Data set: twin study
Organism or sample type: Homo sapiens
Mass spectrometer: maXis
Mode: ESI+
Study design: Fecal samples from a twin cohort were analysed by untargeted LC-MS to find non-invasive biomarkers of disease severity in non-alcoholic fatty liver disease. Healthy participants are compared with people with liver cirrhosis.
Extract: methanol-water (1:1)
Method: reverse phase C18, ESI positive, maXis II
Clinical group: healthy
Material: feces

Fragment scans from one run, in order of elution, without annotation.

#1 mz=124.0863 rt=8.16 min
83.0603	4
124.0866	100

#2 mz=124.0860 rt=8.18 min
83.0725	5
124.0849	100

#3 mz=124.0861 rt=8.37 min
83.0548	3
124.0857	100

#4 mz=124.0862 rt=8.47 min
83.0608	6
124.0868	100

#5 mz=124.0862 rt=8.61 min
96.0482	3
124.0861	100

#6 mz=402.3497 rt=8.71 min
108.0520	2
123.0429	2
136.0501	2
137.0587	13
138.0670	5
163.0738	2
177.0895	16
178.0941	3
192.1166	2
402.3481	100

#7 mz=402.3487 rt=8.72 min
107.0481	1
121.0637	3
136.0523	4
137.0587	14
138.0685	4
163.0758	3
177.0902	13
191.1021	2
206.1307	2
402.3482	100

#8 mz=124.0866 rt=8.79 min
123.0822	6
123.0928	6
124.0363	12
124.0880	100

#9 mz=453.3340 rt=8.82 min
114.9582	9
123.0481	13
165.0880	7
181.0943	9
187.0363	100
196.0765	10
205.0420	8
205.0870	9
451.2573	8
453.3390	56

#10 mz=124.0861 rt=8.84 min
107.0599	4
124.0853	100

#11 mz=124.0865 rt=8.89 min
83.0558	2
124.0858	100

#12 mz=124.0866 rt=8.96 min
123.0899	15
124.0869	100

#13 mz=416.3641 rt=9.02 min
122.0716	2
150.0667	5
151.0742	44
152.0807	5
165.0907	3
177.0913	5
191.1065	13
192.1104	2
205.1218	5
416.3650	100

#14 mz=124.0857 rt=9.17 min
81.0707	3
83.0611	3
112.0373	3
124.0859	100

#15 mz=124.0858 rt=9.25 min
83.0604	4
124.0862	100

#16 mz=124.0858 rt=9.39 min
123.0868	5
124.0404	11
124.0866	100

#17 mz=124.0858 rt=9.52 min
83.0600	13
112.0386	5
124.0860	100

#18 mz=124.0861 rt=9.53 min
83.0547	8
124.0858	100

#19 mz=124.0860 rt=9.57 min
83.0635	4
124.0849	100

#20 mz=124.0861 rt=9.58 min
79.0523	4
124.0857	100

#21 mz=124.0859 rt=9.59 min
83.0655	3
124.0861	100

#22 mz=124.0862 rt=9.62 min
112.0327	7
124.0871	100

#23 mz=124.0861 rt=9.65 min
96.0437	3
124.0859	100

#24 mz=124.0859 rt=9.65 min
83.0595	7
124.0859	100

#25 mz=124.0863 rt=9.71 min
106.0122	7
124.0855	100

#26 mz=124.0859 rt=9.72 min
83.0617	10
124.0858	100

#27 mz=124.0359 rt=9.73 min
82.0702	14
83.0441	16
83.0623	33
84.0581	19
88.0039	20
107.0618	21
124.0361	100

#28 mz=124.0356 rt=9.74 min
83.0567	28
124.0328	100

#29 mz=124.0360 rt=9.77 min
97.0773	16
122.0312	36
124.0353	100

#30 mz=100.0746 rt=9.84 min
82.0629	12
88.0064	18
100.0743	100
